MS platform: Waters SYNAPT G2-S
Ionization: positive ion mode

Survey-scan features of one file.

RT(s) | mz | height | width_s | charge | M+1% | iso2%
497 | 301.141 | 7.6e3 | 4 | 1 | 18 | -
497 | 283.263 | 2.4e3 | 4 | 1 | 26 | -
498 | 339.289 | 6.7e2 | 5 | - | - | -
498 | 245.226 | 4.1e2 | 6 | - | - | -
499 | 544.337 | 3.6e3 | 5 | - | - | -
499 | 320.256 | 3.2e3 | 9 | - | - | -
499 | 286.311 | 1.8e3 | 5 | - | - | -
499 | 263.237 | 9.6e2 | 9 | - | - | -
499 | 280.264 | 9.0e2 | 8 | - | - | -
499 | 336.229 | 6.7e2 | 4 | - | - | -
499 | 561.315 | 5.4e2 | 4 | - | - | -
500 | 504.343 | 1.5e3 | 6 | 1 | 39 | -
500 | 270.315 | 4.5e2 | 8 | - | - | -
502 | 279.232 | 2.4e3 | 6 | 1 | 15 | -
503 | 372.347 | 3.0e3 | 3 | 1 | 34 | -
503 | 400.342 | 1.1e3 | 4 | 1 | 27 | -
503 | 286.220 | 9.7e2 | 6 | - | - | -
503 | 328.266 | 6.4e2 | 5 | - | - | -
503 | 349.235 | 4.6e2 | 9 | - | - | -
504 | 313.275 | 1.6e3 | 11 | - | - | -
504 | 449.266 | 1.6e3 | 7 | 1 | 23 | -
504 | 349.234 | 6.1e2 | 10 | - | - | -
504 | 365.207 | 5.0e2 | 8 | - | - | -
505 | 658.471 | 2.1e3 | 4 | - | - | -
505 | 319.224 | 9.5e2 | 8 | - | - | -
505 | 457.363 | 5.4e2 | 3 | - | - | -
505 | 365.139 | 4.6e2 | 9 | 1 | 35 | -
506 | 582.376 | 5.3e3 | 3 | - | - | -
506 | 570.421 | 4.0e3 | 3 | - | - | -
506 | 614.447 | 2.4e3 | 4 | - | - | -
506 | 428.374 | 1.9e3 | 5 | 1 | 31 | -
506 | 304.300 | 1.5e3 | 5 | 1 | 16 | -
507 | 526.395 | 3.1e3 | 4 | - | - | -
507 | 482.367 | 2.7e3 | 3 | - | - | -
507 | 586.452 | 5.4e2 | 5 | - | - | -
507 | 242.155 | 4.9e2 | 6 | - | - | -
508 | 227.201 | 7.0e3 | 4 | 1 | 10 | -
508 | 508.375 | 3.4e3 | 4 | 1 | 29 | -
508 | 228.232 | 2.7e3 | 5 | - | - | -
508 | 421.316 | 9.8e2 | 4 | - | - | -
508 | 498.400 | 8.6e2 | 4 | - | - | -
508 | 415.248 | 8.3e2 | 5 | - | - | -
508 | 542.429 | 7.3e2 | 3 | - | - | -
508 | 766.533 | 6.3e2 | 8 | - | - | -
508 | 810.559 | 6.0e2 | 6 | 1 | 49 | -
508 | 540.379 | 4.3e2 | 7 | - | - | -
509 | 575.102 | 5.0e3 | 4 | - | - | -
509 | 613.059 | 2.5e3 | 3 | 1 | 39 | -
509 | 510.357 | 2.1e3 | 6 | - | - | -
509 | 283.225 | 1.9e3 | 3 | - | - | -
509 | 327.252 | 1.1e3 | 4 | - | - | -
509 | 730.495 | 5.5e2 | 5 | - | - | -
509 | 393.320 | 4.2e2 | 6 | - | - | -
510 | 634.454 | 2.2e3 | 5 | 1 | 40 | -
510 | 678.478 | 1.9e3 | 4 | 1 | 32 | 9
510 | 319.284 | 1.2e3 | 9 | - | - | -
510 | 722.503 | 1.1e3 | 6 | - | - | -
510 | 642.444 | 5.6e2 | 4 | - | - | -
510 | 686.464 | 5.3e2 | 10 | - | - | -
510 | 506.315 | 4.2e2 | 16 | - | - | -
511 | 590.426 | 3.1e3 | 4 | 1 | 35 | -
511 | 313.214 | 1.8e3 | 5 | 1 | 25 | -
511 | 416.374 | 1.3e3 | 5 | 1 | 18 | -
511 | 329.188 | 7.5e2 | 5 | - | - | -
511 | 255.211 | 7.2e2 | 4 | - | - | -
511 | 417.241 | 4.9e2 | 21 | - | - | -
511 | 598.416 | 4.8e2 | 6 | - | - | -
512 | 546.400 | 4.7e3 | 4 | 1 | 32 | -
512 | 485.348 | 8.2e2 | 5 | - | - | -
512 | 291.231 | 8.1e2 | 11 | - | - | -
512 | 347.198 | 8.0e2 | 4 | - | - | -
512 | 608.388 | 6.7e2 | 6 | - | - | -
512 | 523.304 | 5.6e2 | 4 | - | - | -
512 | 351.100 | 4.5e2 | 12 | - | - | -
512 | 487.234 | 4.1e2 | 8 | - | - | -
512 | 529.370 | 3.9e2 | 5 | - | - | -
512 | 485.394 | 3.8e2 | 6 | - | - | -
513 | 331.224 | 4.2e3 | 4 | 1 | 20 | -
513 | 502.373 | 3.4e3 | 5 | 1 | 31 | -
513 | 358.368 | 2.8e3 | 4 | 1 | 28 | -
513 | 363.310 | 2.1e3 | 10 | 1 | 21 | -
513 | 458.347 | 1.7e3 | 5 | 1 | 36 | -
513 | 375.250 | 1.6e3 | 4 | 1 | 20 | -
513 | 441.321 | 1.5e3 | 4 | - | - | -
513 | 397.295 | 1.5e3 | 4 | 1 | 23 | -
513 | 271.155 | 1.2e3 | 4 | - | - | -
513 | 391.225 | 7.8e2 | 4 | - | - | -
513 | 435.250 | 7.2e2 | 5 | - | - | -
513 | 227.128 | 5.9e2 | 5 | - | - | -
513 | 385.295 | 4.8e2 | 10 | - | - | -
513 | 479.274 | 4.2e2 | 5 | - | - | -
513 | 554.391 | 3.9e2 | 4 | - | - | -
514 | 588.363 | 6.9e2 | 4 | - | - | -
514 | 503.205 | 5.9e2 | 8 | - | - | -
514 | 291.227 | 4.2e2 | 6 | - | - | -
515 | 622.407 | 3.1e3 | 7 | - | - | -
515 | 424.362 | 1.2e3 | 8 | 1 | 32 | -
515 | 282.279 | 6.9e2 | 9 | - | - | -
515 | 595.420 | 5.5e2 | 4 | - | - | -
515 | 531.258 | 4.9e2 | 7 | - | - | -
515 | 339.157 | 3.8e2 | 10 | - | - | -
516 | 309.204 | 1.2e3 | 6 | - | - | -
516 | 369.384 | 1.1e3 | 5 | - | - | -
516 | 321.240 | 8.2e2 | 14 | - | - | -
516 | 281.249 | 5.6e2 | 8 | - | - | -
516 | 245.228 | 4.8e2 | 14 | - | - | -
518 | 363.251 | 3.3e3 | 6 | - | - | -
518 | 379.224 | 8.3e2 | 9 | - | - | -
518 | 473.346 | 7.2e2 | 9 | 1 | 33 | -
518 | 551.347 | 7.1e2 | 4 | - | - | -
518 | 399.213 | 5.3e2 | 6 | - | - | -
518 | 547.231 | 5.0e2 | 13 | - | - | -
518 | 591.256 | 4.9e2 | 10 | - | - | -
518 | 575.286 | 4.8e2 | 7 | - | - | -
519 | 468.390 | 2.2e3 | 8 | - | - | -
519 | 324.326 | 1.0e3 | 7 | - | - | -
519 | 489.318 | 7.4e2 | 7 | - | - | -
519 | 557.443 | 5.4e2 | 8 | - | - | -
520 | 592.398 | 1.3e3 | 5 | - | - | -
520 | 315.229 | 5.9e2 | 5 | - | - | -
520 | 580.401 | 4.3e2 | 5 | - | - | -
521 | 268.300 | 2.5e3 | 4 | 1 | 19 | -
521 | 640.588 | 1.2e3 | 18 | - | - | -
521 | 550.342 | 4.4e2 | 21 | - | - | -
521 | 635.286 | 3.9e2 | 5 | - | - | -
522 | 228.231 | 1.4e3 | 4 | - | - | -
522 | 776.572 | 1.3e3 | 3 | - | - | -
522 | 571.460 | 6.4e2 | 27 | - | - | -
522 | 776.474 | 5.4e2 | 4 | - | - | -
523 | 688.521 | 3.7e3 | 4 | 1 | 28 | -
523 | 732.546 | 1.9e3 | 4 | 1 | 41 | -
523 | 368.260 | 1.8e3 | 4 | - | - | -
523 | 286.220 | 1.3e3 | 4 | - | - | -
523 | 483.406 | 5.8e2 | 17 | - | - | -
524 | 644.494 | 5.2e3 | 4 | 1 | 27 | -
524 | 311.295 | 2.4e3 | 4 | 1 | 23 | -
524 | 465.378 | 7.8e2 | 9 | - | - | -
524 | 621.396 | 4.7e2 | 6 | - | - | -
525 | 600.468 | 4.6e3 | 5 | 1 | 37 | -
525 | 672.525 | 1.7e3 | 4 | - | - | -
525 | 577.370 | 6.1e2 | 5 | - | - | -
525 | 641.591 | 4.6e2 | 16 | - | - | -
526 | 451.363 | 4.5e3 | 4 | - | - | -
526 | 546.353 | 2.2e3 | 3 | 1 | 20 | -
526 | 495.390 | 2.0e3 | 4 | - | - | -
526 | 737.262 | 1.5e3 | 5 | - | - | -
526 | 533.345 | 1.2e3 | 3 | - | - | -
526 | 606.414 | 1.0e3 | 4 | - | - | -
526 | 732.501 | 5.2e2 | 9 | - | - | -
526 | 422.356 | 5.2e2 | 12 | - | - | -
527 | 341.266 | 7.3e3 | 5 | - | - | -
527 | 424.364 | 6.9e3 | 4 | - | - | -
527 | 319.285 | 4.9e3 | 6 | - | - | -
527 | 429.319 | 3.3e3 | 4 | - | - | -
527 | 151.097 | 3.1e3 | 4 | - | - | -
527 | 357.240 | 3.1e3 | 4 | - | - | -
527 | 385.293 | 2.9e3 | 5 | - | - | -
527 | 195.123 | 2.2e3 | 4 | - | - | -
527 | 401.266 | 2.2e3 | 5 | - | - | -
527 | 445.293 | 2.0e3 | 5 | - | - | -
527 | 133.086 | 1.7e3 | 4 | - | - | -
527 | 489.319 | 1.4e3 | 4 | - | - | -
527 | 369.348 | 1.4e3 | 5 | 1 | 17 | -
527 | 239.149 | 9.5e2 | 4 | - | - | -
527 | 305.245 | 9.2e2 | 41 | - | - | -
527 | 445.237 | 7.8e2 | 6 | - | - | -
527 | 473.346 | 7.7e2 | 3 | - | - | -
527 | 177.113 | 7.2e2 | 38 | - | - | -
528 | 428.374 | 1.5e3 | 5 | - | - | -
528 | 583.324 | 5.5e2 | 12 | - | - | -
528 | 399.307 | 5.5e2 | 9 | - | - | -
528 | 533.312 | 4.7e2 | 14 | - | - | -
528 | 645.457 | 4.6e2 | 5 | - | - | -
529 | 400.378 | 4.0e3 | 5 | - | - | -
529 | 374.303 | 9.6e2 | 5 | - | - | -
529 | 279.232 | 5.0e2 | 5 | - | - | -
529 | 194.118 | 4.4e2 | 58 | - | - | -
529 | 583.405 | 4.1e2 | 24 | 1 | 60 | -
531 | 600.476 | 6.1e2 | 10 | - | - | -
531 | 842.582 | 4.4e2 | 8 | - | - | -
532 | 407.278 | 4.8e2 | 11 | - | - | -
534 | 662.443 | 1.7e3 | 8 | - | - | -
534 | 393.239 | 1.6e3 | 8 | - | - | -
534 | 427.245 | 1.3e3 | 6 | - | - | -
534 | 798.557 | 1.2e3 | 5 | - | - | -
534 | 754.530 | 1.1e3 | 5 | - | - | -
534 | 793.599 | 8.5e2 | 12 | - | - | -
534 | 669.505 | 8.2e2 | 6 | - | - | -
535 | 393.241 | 9.2e2 | 24 | - | - | -
535 | 710.504 | 8.6e2 | 6 | - | - | -
535 | 514.377 | 7.6e2 | 7 | - | - | -
535 | 812.571 | 6.5e2 | 6 | - | - | -
535 | 470.348 | 4.9e2 | 7 | - | - | -
536 | 730.566 | 1.3e3 | 4 | 1 | 33 | -
536 | 383.364 | 1.3e3 | 4 | - | - | -
536 | 768.547 | 1.1e3 | 5 | 1 | 63 | -
536 | 444.405 | 8.0e2 | 4 | - | - | -
536 | 666.481 | 7.7e2 | 5 | - | - | -
536 | 388.394 | 6.6e2 | 9 | - | - | -
536 | 636.462 | 6.1e2 | 7 | - | - | -
